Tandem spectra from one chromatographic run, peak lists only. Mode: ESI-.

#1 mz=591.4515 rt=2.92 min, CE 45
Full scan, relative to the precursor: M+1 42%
171.0977 55
201.1093 38
279.2266 63
295.2205 41
297.2332 72
315.2457 96
557.4459 60
575.4576 100
576.4603 43
577.4719 45

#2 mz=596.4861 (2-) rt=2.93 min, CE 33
102.9525 18
279.2269 10
297.2367 8
298.2378 12
315.2472 17
316.2513 12
560.4634 8
578.4741 23
579.4835 7
596.4848 100

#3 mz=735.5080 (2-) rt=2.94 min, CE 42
168.0380 100
169.0399 4
255.2258 3
367.1465 6
685.5157 12
686.5212 4
687.5307 63
688.5347 21

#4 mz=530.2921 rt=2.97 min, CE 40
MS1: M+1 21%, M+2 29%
168.0383 4
224.0625 8
255.2267 100
256.2291 13

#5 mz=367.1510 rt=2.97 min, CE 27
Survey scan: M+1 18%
156.0086 2
161.0014 1
163.9643 4
175.8421 2
175.8609 5
200.9479 2
231.9902 1
278.9793 2
314.1494 2
367.1506 100

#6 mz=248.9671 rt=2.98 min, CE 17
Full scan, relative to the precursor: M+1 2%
136.0098 1
141.1869 1
185.0185 3
247.0560 1
248.9663 100

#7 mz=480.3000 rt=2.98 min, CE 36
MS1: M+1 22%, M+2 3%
168.0369 5
224.0624 5
242.0756 3
255.2267 100
256.2304 18

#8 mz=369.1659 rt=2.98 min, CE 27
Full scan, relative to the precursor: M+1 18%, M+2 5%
159.0062 1
162.0680 1
251.9820 1
311.1633 1
352.0606 1
369.1667 100

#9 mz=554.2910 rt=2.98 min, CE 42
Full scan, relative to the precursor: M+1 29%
152.9913 7
168.0365 9
224.0633 23
279.2263 100
280.2296 20
281.2419 40
282.2454 11
283.2571 26

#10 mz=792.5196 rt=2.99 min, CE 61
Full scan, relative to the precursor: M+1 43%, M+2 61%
168.0376 14
224.0629 5
255.2265 64
256.2296 9
279.2256 100
280.2290 19
281.2396 38
282.2402 4

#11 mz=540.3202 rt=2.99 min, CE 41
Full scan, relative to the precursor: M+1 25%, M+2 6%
168.0371 8
224.0638 10
255.2268 100
256.2262 12
315.2422 3

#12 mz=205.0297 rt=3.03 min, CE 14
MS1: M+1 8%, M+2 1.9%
111.0055 100
112.0084 16
118.9914 9
143.0304 4
163.0017 5
188.0281 4
192.1084 5

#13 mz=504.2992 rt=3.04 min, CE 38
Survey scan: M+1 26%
152.9913 10
168.0376 10
224.0641 15
227.1978 7
242.0745 6
279.2266 100
280.2293 19
281.2415 53
282.2437 13
283.2552 29

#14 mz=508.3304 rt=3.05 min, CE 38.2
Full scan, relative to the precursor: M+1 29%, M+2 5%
124.0895 3
152.9874 5
168.0377 5
224.0638 13
283.2574 100
284.2607 27

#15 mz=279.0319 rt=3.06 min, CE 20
104.9960 12
106.0262 10
110.0209 40
111.0170 100
140.0320 10
183.1285 12
190.9808 10
200.0506 17
243.0565 28
244.0581 9

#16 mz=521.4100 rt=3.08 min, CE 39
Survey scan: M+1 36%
143.0652 48
249.1791 35
265.1615 35
267.1853 42
271.2202 70
306.9425 37
459.4130 100
503.4054 72
504.3690 38
521.4150 82

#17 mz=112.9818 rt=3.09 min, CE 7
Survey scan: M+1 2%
112.9804 100
113.0507 45

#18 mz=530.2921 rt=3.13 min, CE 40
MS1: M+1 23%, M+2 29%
168.0397 5
224.0620 6
255.2268 100
256.2287 17

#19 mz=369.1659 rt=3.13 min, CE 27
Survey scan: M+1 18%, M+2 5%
126.8815 1
127.0461 1
152.9919 2
163.8542 2
192.9103 1
254.1367 2
302.9812 1
311.1585 1
312.9779 1
369.1654 100

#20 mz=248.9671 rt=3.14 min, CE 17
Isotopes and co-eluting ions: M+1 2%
137.0065 1
210.9763 2
248.9673 100

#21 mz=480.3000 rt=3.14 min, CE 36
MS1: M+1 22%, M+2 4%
152.9902 4
168.0366 5
224.0602 7
255.2264 100
256.2285 16
257.2273 4

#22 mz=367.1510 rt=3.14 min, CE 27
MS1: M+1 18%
112.9730 4
159.9704 3
167.1877 7
220.9799 5
234.9839 3
248.9951 4
272.0205 5
311.1649 10
326.9812 3
367.1486 100

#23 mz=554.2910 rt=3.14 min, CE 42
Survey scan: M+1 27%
152.9883 6
168.0399 9
224.0622 17
242.0774 7
279.2267 100
280.2279 26
281.2411 48
282.2446 7
283.2560 29
539.4348 4

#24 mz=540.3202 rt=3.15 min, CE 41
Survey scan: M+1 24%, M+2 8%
152.9920 6
224.0620 11
255.2260 100
256.2286 18
269.2442 5
316.2515 9

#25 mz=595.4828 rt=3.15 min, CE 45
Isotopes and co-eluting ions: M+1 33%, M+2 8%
141.1255 23
279.2267 100
297.2346 54
298.2420 21
315.2465 74
316.2516 33
559.4564 31
577.4698 58
578.4721 29
595.4838 56

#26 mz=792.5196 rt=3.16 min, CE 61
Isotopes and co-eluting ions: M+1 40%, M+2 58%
168.0381 16
224.0639 8
255.2271 74
256.2305 8
279.2262 100
280.2282 21
281.2419 38
282.2469 5

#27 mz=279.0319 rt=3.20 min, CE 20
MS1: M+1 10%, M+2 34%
110.0204 100
111.0147 67
117.0168 26
138.0518 22
139.0601 13
140.0309 22
153.0263 14
183.0383 25
200.0495 48
243.0552 55

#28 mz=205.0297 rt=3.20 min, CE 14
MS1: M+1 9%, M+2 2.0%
107.0464 6
111.0048 100
112.0073 16
143.0309 8
144.0346 5
145.0251 6
192.1035 5

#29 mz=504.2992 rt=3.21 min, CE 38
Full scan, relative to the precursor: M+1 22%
104.9714 5
168.0409 8
224.0649 25
227.1959 9
242.0734 4
279.2245 100
280.2292 26
281.2403 60
282.2440 14
283.2584 44

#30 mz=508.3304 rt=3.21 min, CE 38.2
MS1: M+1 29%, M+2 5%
168.0369 12
224.0580 6
265.1461 3
283.2565 100
284.2595 25
285.2662 6
313.2322 3
329.0103 3

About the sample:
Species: Homo sapiens
MS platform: Agilent 6550 QTOF
Method: HILIC negative mode
Material: follicular fluid
Sample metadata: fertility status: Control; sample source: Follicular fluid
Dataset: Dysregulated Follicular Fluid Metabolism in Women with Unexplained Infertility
